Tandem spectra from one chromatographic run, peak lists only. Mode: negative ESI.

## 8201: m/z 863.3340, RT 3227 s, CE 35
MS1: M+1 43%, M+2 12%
mz,intensity
545.2085,999
845.4592,538
563.3360,537
803.3492,444
269.0750,389
593.3991,186
317.2843,54
819.1950,46
299.3239,24
743.5314,24
827.2806,24
801.3961,21
257.2508,20

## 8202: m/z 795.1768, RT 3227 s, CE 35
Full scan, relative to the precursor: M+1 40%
mz,intensity
751.2601,999
750.4413,150
777.4290,63
763.3803,43
776.2573,24

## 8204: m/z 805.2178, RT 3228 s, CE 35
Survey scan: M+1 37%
mz,intensity
761.2714,999

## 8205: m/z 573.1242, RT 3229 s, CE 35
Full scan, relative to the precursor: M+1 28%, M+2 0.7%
mz,intensity
529.1874,999
365.1687,30
487.2501,30

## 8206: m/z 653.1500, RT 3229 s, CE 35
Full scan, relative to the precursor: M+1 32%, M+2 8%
mz,intensity
353.2130,999
299.1600,491
354.1539,415
285.1513,218
300.1788,212
286.1768,86
284.0407,66
461.2231,63
339.2430,61
208.9574,56
462.2823,53
191.1083,50
448.1766,36
447.1709,28

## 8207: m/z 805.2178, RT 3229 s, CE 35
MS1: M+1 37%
mz,intensity
763.2997,999
762.2997,949
761.4261,150
788.6251,118
789.3566,102
315.1859,74
603.1937,71
519.1385,61
685.3657,57
747.4861,47
721.1426,45
587.5779,36
779.2021,35
759.2076,35

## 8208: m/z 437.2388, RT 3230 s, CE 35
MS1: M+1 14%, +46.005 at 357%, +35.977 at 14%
mz,intensity
305.1983,999
161.0423,129
233.1111,25

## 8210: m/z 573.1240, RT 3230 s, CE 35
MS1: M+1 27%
mz,intensity
529.1946,999
487.3491,49

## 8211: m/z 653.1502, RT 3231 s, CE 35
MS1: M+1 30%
mz,intensity
353.1616,999
299.0657,488
354.2122,369
285.0535,233
300.1430,192
286.0600,83
284.0453,78
209.1044,64
461.2507,56
339.1581,51
462.2993,44
190.9989,34
447.1804,31
448.2883,30

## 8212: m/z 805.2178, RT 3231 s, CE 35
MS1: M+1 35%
mz,intensity
762.2935,999
763.2854,420
761.6753,178
315.0259,56
603.4725,54
789.2860,48
759.4319,32
501.2532,29
788.2144,24
519.4797,22
747.2609,21

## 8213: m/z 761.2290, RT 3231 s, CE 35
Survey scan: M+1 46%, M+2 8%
mz,intensity
587.2657,999
605.3046,363
269.1695,73

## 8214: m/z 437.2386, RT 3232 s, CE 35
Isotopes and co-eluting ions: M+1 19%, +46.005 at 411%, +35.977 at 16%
mz,intensity
305.2311,999
161.0636,92
233.0492,24

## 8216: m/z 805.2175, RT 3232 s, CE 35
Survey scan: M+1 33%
mz,intensity
762.2277,999
763.3960,165
759.2123,45
788.5756,26

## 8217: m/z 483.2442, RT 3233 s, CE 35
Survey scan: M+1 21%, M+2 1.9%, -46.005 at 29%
mz,intensity
437.3583,999

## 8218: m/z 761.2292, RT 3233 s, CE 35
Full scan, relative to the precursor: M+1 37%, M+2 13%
mz,intensity
587.2713,999
605.2669,337
269.1102,60

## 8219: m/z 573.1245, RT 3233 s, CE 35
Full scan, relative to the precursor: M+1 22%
mz,intensity
529.2057,999
487.1006,52

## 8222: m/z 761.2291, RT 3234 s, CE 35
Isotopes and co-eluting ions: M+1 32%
mz,intensity
587.2616,999
605.2514,344
269.0679,65
719.2667,21

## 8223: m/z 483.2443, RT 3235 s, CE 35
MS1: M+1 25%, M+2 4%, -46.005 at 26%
mz,intensity
437.3473,999

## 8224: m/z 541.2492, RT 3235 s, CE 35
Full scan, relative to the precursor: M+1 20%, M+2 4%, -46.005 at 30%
mz,intensity
313.2111,999
409.3622,683
399.2214,341
417.3801,279
217.0663,275
525.4490,228
499.5187,224
511.3680,219
226.9970,217
453.3714,185
401.0546,180
358.2110,150
496.3040,142
522.6176,133

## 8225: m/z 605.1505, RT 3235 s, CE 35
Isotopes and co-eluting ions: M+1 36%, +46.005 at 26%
mz,intensity
269.0389,999
563.3113,563
473.1886,365
545.2437,275
311.0853,58
443.2449,54
455.1757,27

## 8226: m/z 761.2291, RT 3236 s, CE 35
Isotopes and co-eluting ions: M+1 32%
mz,intensity
587.3086,999
588.2679,482
605.2825,360
606.2466,191
269.1226,89

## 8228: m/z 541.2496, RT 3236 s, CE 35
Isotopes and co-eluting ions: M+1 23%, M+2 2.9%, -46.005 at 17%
mz,intensity
527.4750,999
523.3249,944
495.4745,433
497.4049,362
429.3550,313
227.1475,235
379.0852,216
300.9756,214
481.4662,210
352.9819,183
501.3151,179
505.4230,173
483.5748,167
349.2263,129

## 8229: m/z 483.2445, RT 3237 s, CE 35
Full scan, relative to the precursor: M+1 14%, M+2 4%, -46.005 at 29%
mz,intensity
437.2922,999

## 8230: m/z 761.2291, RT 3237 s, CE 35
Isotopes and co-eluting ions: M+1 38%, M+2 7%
mz,intensity
587.2521,999
588.2481,980
605.2447,370
606.2581,369
269.1272,102
270.1695,32
720.3326,22

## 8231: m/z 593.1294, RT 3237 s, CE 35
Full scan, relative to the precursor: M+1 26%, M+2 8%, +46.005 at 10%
mz,intensity
285.1536,999
447.1572,159
299.2269,99
284.0942,74
307.2830,36
257.1695,27
587.3780,22

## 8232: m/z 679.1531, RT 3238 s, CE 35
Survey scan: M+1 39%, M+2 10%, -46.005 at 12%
mz,intensity
503.4003,999
661.4449,378
660.3556,272
646.3812,209
635.4201,155
474.1492,106
618.4641,99
617.5839,89
642.4843,85
585.9448,84
633.4257,83
634.6237,76
558.1370,75
463.5356,74

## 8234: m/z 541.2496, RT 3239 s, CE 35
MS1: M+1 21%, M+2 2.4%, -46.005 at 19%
mz,intensity
497.2541,999
523.4232,498
481.1868,491
254.1483,396
509.4827,393
500.8793,353
527.2336,328
505.4050,291
480.2094,202
227.1298,166
393.2780,155
399.1511,145
353.9980,124
400.2135,124

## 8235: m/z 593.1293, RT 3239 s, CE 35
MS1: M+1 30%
mz,intensity
285.1027,999
447.1434,146
299.0077,82
284.1863,64
307.1523,39
587.1527,25

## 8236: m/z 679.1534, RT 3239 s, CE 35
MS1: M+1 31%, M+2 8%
mz,intensity
503.3732,999
635.4457,542
661.4677,329
617.3439,229
646.4714,210
660.4937,154
399.2603,135
616.6793,124
535.1342,116
628.4775,103
498.1697,95
634.4225,84
560.2990,84
453.2512,79

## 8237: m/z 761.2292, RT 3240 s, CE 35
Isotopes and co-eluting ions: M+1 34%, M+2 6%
mz,intensity
587.3270,999
588.2650,523
605.2625,368
606.2673,187
269.1681,80

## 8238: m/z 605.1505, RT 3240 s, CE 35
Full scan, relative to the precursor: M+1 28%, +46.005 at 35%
mz,intensity
269.0842,999
563.2137,515
473.2053,329
545.2854,267
443.1918,63
311.1001,39
429.4349,33
455.2218,29

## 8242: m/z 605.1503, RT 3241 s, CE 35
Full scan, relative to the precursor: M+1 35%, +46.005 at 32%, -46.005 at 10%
mz,intensity
269.0981,999
563.2771,500
473.1902,309
545.1983,269
311.1042,61
443.1812,51
429.3792,22

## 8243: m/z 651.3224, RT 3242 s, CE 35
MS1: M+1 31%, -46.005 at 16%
mz,intensity
475.3917,999
633.4393,168
591.4485,67
457.4200,65
589.3892,46

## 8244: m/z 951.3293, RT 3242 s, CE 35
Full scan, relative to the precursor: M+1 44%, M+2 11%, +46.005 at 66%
mz,intensity
906.3448,999
433.2240,836
299.1930,134
397.2412,108
355.1252,106
907.5464,84
427.0894,55
284.1571,48
295.1929,28
517.1726,21

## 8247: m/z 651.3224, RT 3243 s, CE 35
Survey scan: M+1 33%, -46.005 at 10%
mz,intensity
475.3938,999
633.4380,132
591.3894,78
457.4565,50
589.5223,48

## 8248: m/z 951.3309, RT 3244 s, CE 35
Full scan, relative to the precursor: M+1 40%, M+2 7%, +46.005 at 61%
mz,intensity
906.3412,999
433.2614,983
355.2339,154
299.1690,111
397.2667,107
907.3990,97
427.1899,67
284.0112,59
295.2077,46
457.2645,34
933.4052,29
605.3162,29
890.5530,22
864.4908,21

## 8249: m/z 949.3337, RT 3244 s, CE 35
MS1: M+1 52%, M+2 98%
mz,intensity
905.3409,999
587.2698,76
605.3089,59
931.4327,40
889.4124,29
563.3619,20

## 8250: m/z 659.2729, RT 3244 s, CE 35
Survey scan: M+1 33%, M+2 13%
mz,intensity
627.3427,999
641.3184,393
609.3146,244
520.3392,175
565.4006,125
583.3068,66
615.4232,44
536.1729,43
629.3842,39
488.1985,37
599.3633,34

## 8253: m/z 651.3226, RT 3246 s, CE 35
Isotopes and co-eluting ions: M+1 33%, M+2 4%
mz,intensity
475.3676,999
633.4450,140
591.3835,68
457.3820,66
589.4616,38
607.2880,35

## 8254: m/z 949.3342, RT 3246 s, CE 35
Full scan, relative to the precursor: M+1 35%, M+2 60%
mz,intensity
905.3699,999
931.5167,67
587.3021,61
605.2552,45
889.4118,34
930.7043,25
887.5074,21

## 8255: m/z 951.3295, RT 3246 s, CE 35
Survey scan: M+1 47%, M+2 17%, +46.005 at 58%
mz,intensity
906.4203,999
433.2139,924
299.1323,129
397.2776,112
907.3708,99
355.1835,88
284.1205,59
905.3460,42
295.1949,35
588.2925,27
427.2530,23

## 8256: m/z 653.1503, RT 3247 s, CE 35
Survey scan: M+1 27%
mz,intensity
476.3755,999
353.2405,569
475.4161,351
299.1260,236
477.4596,234
634.4709,213
285.1626,151
461.1840,88
592.3726,69
458.3669,51
590.5203,49
339.1464,49
635.4555,45
284.1220,41

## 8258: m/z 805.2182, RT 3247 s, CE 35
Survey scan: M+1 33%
mz,intensity
761.2626,999

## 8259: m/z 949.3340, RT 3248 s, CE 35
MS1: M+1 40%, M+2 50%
mz,intensity
905.5580,999
904.9375,366
587.3098,85
605.1785,78
931.4930,77
889.4044,48
930.3455,27
875.1348,26

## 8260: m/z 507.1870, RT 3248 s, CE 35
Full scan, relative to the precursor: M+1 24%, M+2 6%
mz,intensity
199.0403,999
343.1880,837
162.9901,649
241.1540,457
283.1400,442
471.2195,377
461.1526,350
155.0955,206
253.0665,130
255.1542,81
462.4141,75
181.1685,55
213.1646,54
223.1238,50

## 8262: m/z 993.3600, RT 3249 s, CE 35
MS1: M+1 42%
mz,intensity
949.5491,999
948.8196,169
974.8088,25
855.3689,22

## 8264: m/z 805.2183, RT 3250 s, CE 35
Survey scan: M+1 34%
mz,intensity
761.3085,999
760.7082,130

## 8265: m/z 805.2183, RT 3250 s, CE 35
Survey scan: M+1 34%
mz,intensity
761.2932,999
762.3593,351

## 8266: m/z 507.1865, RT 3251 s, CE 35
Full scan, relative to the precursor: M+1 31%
mz,intensity
199.1095,999
343.2354,873
162.9927,753
471.1663,484
283.1877,424
241.0829,418
461.2741,177
253.1499,157
155.0616,129
179.1188,54
255.0840,51
462.3196,49
237.0676,45
223.1099,43

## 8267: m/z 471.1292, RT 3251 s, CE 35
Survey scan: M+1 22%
mz,intensity
307.1304,999
369.1756,695
162.9940,586
427.2742,533
145.0308,45
387.1966,32
325.1188,20

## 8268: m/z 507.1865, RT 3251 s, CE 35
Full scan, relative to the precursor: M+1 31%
mz,intensity
465.3240,999
471.2498,483
199.1192,338
344.1797,321
163.0251,294
200.1428,223
284.1859,189
464.6955,179
164.0244,164
343.2273,158
241.2137,156
463.2776,149
473.0627,132
201.1457,129

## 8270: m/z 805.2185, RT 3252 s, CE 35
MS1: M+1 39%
mz,intensity
761.2974,999
760.6432,103

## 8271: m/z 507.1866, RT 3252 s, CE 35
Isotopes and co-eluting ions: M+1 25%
mz,intensity
199.0981,999
163.0525,842
343.2265,709
283.1678,432
241.0802,405
471.1711,295
461.2242,188
155.1204,145
253.0777,120
195.1419,37
213.1836,34
295.1285,32
255.0040,31
369.2329,26

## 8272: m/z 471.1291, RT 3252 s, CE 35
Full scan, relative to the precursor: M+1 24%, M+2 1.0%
mz,intensity
307.1811,999
369.2312,646
162.9786,560
427.3091,510
145.0712,51
387.2739,31
289.1901,27

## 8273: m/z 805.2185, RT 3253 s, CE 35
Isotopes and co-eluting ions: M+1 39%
mz,intensity
761.2343,999
762.3082,497

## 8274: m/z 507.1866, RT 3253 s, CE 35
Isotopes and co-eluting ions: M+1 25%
mz,intensity
465.1501,999
471.1459,536
163.0261,349
199.1275,334
200.1819,281
344.2375,266
343.1403,218
284.1811,192
164.0417,174
377.2870,162
345.1992,147
241.2048,147
201.1330,114
283.0799,106

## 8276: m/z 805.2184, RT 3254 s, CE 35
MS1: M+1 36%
mz,intensity
761.3267,999
762.3616,235

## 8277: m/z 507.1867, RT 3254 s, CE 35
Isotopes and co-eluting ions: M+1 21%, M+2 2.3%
mz,intensity
465.1257,999
471.2196,520
199.1006,447
164.0720,421
163.0226,415
344.1285,318
200.1184,304
343.3417,268
345.1376,205
284.1074,191
242.1424,191
283.1270,174
241.2054,151
463.3143,147

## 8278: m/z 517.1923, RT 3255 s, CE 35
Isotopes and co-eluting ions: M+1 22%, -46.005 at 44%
mz,intensity
371.3012,999
499.3033,215
435.3089,98
487.4023,59
372.2396,49
469.4075,47
309.2486,42
457.4977,39
353.2090,38
500.1512,36
263.1141,36
470.2112,36
281.1799,34
307.0789,34

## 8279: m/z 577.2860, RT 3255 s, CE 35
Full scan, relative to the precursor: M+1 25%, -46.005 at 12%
mz,intensity
531.4000,999
533.4829,174
489.3797,79
491.0192,77
559.3985,77
459.4556,61
517.4888,59
541.2215,58
461.1497,48
364.0930,41
499.3892,40
410.7009,39
455.3292,39
532.5258,36

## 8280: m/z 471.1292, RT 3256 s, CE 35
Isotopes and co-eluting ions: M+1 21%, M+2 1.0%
mz,intensity
307.1039,999
163.0015,611
427.2239,472
369.2034,213
308.2369,196
428.2124,148
163.9421,77
145.0161,35
370.1587,32
289.2512,21

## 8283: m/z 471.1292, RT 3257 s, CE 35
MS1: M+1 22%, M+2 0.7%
mz,intensity
307.1438,999
162.9822,601
427.2204,443
369.1623,174
308.1651,166
428.3167,152
164.0017,71
145.0283,40
370.2958,28

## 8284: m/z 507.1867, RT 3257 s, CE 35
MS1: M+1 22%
mz,intensity
199.0590,999
343.1423,861
163.0187,808
283.1040,484
241.1174,449
344.1161,166
155.0587,161
253.1816,143
200.1467,111
164.0838,104
471.2278,95
284.1598,59
242.1929,51
255.2875,43

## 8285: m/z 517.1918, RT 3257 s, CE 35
mz,intensity
371.2299,999
435.0516,202
499.5609,164
473.3976,145
415.2031,124
187.1757,117
325.1966,106
208.9741,76
447.5048,65
487.3327,59
252.9333,57
475.2397,55
265.1362,50
498.5297,48

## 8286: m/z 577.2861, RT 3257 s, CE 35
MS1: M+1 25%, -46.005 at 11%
mz,intensity
531.2623,999
533.3127,316
517.1413,123
524.5190,116
315.2386,109
325.2350,105
341.2232,100
409.4011,91
283.2879,82
441.1429,71
515.2156,70
505.2918,70
539.3575,68
559.5936,63

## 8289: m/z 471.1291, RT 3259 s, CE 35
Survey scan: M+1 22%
mz,intensity
307.1308,999
162.9713,609
427.2181,494
308.1396,190
428.2764,137
369.1661,95
163.9945,77
145.0592,34
325.1757,28
289.0901,24

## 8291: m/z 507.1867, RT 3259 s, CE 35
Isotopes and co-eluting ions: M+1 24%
mz,intensity
199.0759,999
343.1129,895
162.9852,813
283.1375,451
241.0639,372
344.2049,157
155.0640,153
200.0982,125
253.1632,125
164.0538,76
284.1587,75
471.1541,53
181.1089,46
213.1441,44

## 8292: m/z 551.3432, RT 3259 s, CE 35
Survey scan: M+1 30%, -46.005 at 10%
mz,intensity
533.2731,999
507.3134,961
307.0685,334
431.2098,255
521.2685,204
524.5511,195
389.3220,186
491.4428,180
505.2949,167
400.1846,148
519.4096,143
347.3574,139
201.1883,133
515.2703,131

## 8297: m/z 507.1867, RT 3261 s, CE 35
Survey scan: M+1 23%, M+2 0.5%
mz,intensity
199.0554,999
343.1693,879
162.9957,756
283.0739,420
241.1066,377
155.0790,133
344.2933,126
253.1310,117
163.9938,93
200.0886,83
284.1630,70
242.1658,53
213.1619,44
255.1753,38

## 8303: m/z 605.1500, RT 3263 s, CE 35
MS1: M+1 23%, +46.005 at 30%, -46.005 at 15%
mz,intensity
269.1321,999
563.3299,595
473.1801,329
545.1964,327
443.2495,62
311.1005,56
455.1979,21

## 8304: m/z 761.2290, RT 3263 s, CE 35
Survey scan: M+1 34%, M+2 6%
mz,intensity
719.3005,999
587.2660,856
701.2928,470
269.0875,221
605.3251,199
545.3164,70
563.3763,50
527.2204,29

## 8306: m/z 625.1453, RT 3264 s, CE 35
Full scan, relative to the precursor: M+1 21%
mz,intensity
323.1541,999
324.1312,914
300.0964,613
299.1513,605
285.0534,519
286.0788,328
325.2133,148
301.1407,109
448.1938,109
283.9677,84
462.2322,81
447.1274,53
399.2336,50
179.1441,43

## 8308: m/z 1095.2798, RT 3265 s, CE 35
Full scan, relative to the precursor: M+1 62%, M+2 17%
mz,intensity
1051.5125,999
919.4563,605
961.3712,486
920.3639,485
1076.3878,476
835.3165,370
1014.5881,357
745.1779,320
741.0147,280
563.1951,268
1058.4458,236
945.3800,175
830.3306,165
883.4283,142

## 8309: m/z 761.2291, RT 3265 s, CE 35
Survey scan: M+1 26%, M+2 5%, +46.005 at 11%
mz,intensity
719.2532,999
587.2618,822
701.3057,407
269.0568,248
605.2949,198
545.2248,66
563.3186,35
527.2938,34
717.4062,24

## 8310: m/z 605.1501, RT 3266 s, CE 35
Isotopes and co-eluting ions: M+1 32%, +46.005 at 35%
mz,intensity
269.1038,999
563.2610,511
473.2070,334
545.2156,274
443.1860,57
311.1974,45
455.1819,21

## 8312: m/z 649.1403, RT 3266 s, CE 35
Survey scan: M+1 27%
mz,intensity
473.3601,999
631.5529,161
604.1813,111
630.4692,94
469.4594,69
632.4008,63
589.4201,51
325.3252,48
553.5342,47
605.0182,46
517.7974,38
590.5151,36
524.4315,34
587.4634,34

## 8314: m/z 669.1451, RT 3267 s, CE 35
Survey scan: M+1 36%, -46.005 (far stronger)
mz,intensity
547.2203,999
650.3028,852
623.4708,782
438.9938,715
506.2442,702
647.8669,571
587.3563,550
651.4301,547
557.5208,543
588.4338,534
222.9146,506
529.0887,472
634.5706,459
580.1180,450

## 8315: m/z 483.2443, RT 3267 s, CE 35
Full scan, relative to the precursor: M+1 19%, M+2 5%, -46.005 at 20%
mz,intensity
437.2821,999

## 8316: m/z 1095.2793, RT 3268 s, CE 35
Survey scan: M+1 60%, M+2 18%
mz,intensity
1062.3878,999
933.4232,743
919.2334,481
917.2499,447
801.2290,408
745.3039,371
1076.7137,361
331.2604,336
950.8252,315
916.2349,313
604.4594,219
661.7147,196
705.1111,191
471.2109,185

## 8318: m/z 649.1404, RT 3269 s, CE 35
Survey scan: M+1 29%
mz,intensity
473.4778,999
631.3330,205
605.6539,89
400.1769,70
630.3727,57
352.4280,49
616.1656,33
607.5145,24
547.3125,22
531.1794,22
543.3774,21

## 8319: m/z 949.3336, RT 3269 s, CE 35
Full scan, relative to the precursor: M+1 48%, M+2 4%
mz,intensity
905.4760,999

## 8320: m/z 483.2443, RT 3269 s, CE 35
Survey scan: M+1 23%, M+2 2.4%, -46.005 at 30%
mz,intensity
437.2754,999

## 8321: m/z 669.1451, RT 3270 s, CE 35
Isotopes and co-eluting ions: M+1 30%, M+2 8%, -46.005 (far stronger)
mz,intensity
506.3243,999
623.6882,712
522.1725,553
609.5151,500
489.5352,444
537.4966,433
637.4998,409
651.0338,399
589.2559,338
622.8139,278
636.7363,271
641.2723,261
583.0793,259
505.4428,247

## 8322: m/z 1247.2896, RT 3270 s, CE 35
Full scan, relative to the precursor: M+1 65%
mz,intensity
1202.9832,999
1214.2258,896
1203.7080,408
1161.4060,284
1201.9891,248
851.5638,227
1210.5347,208
1184.3864,169
672.5565,145
1007.2415,124
1116.7810,97
1219.4564,92
1006.4392,78

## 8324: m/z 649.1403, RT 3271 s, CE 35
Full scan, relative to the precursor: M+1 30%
mz,intensity
473.4462,999
631.4009,184
587.3857,139
491.1125,70
605.5078,62
612.5731,55
552.0826,38
338.0015,36
543.3541,26
519.2584,22
254.0047,22
243.2286,21
468.5690,20

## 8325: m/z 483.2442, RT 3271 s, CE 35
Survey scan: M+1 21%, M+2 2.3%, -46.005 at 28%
mz,intensity
437.3121,999

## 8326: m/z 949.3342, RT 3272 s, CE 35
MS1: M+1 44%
mz,intensity
905.4938,999

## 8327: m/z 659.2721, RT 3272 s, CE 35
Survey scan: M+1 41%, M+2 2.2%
mz,intensity
536.2167,999
627.3994,263
504.3222,94
641.4166,82
615.3172,50
583.2534,45
609.2715,44
597.3946,22

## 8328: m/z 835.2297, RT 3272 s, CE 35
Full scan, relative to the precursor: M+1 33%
mz,intensity
791.2619,999

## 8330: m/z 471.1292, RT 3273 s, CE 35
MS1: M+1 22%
mz,intensity
307.1213,999
427.2668,487
162.9839,428
325.2058,393
144.9749,39

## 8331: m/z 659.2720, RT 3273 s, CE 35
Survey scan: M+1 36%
mz,intensity
536.1953,999
627.3508,104
504.3360,80
641.4028,42
615.3082,30
609.3723,21

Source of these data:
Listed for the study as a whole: Petroselinum crispum, blank sample
Acquired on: LTQ-FT (Thermo Fisher Scientific)
Run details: cultivar: Paramount; organism: Petroselinum crispum; tissue: shoot; treatment: cultivation shelf grown, 34S labeled
Dataset: LC-MS analysis of parsley
Accession: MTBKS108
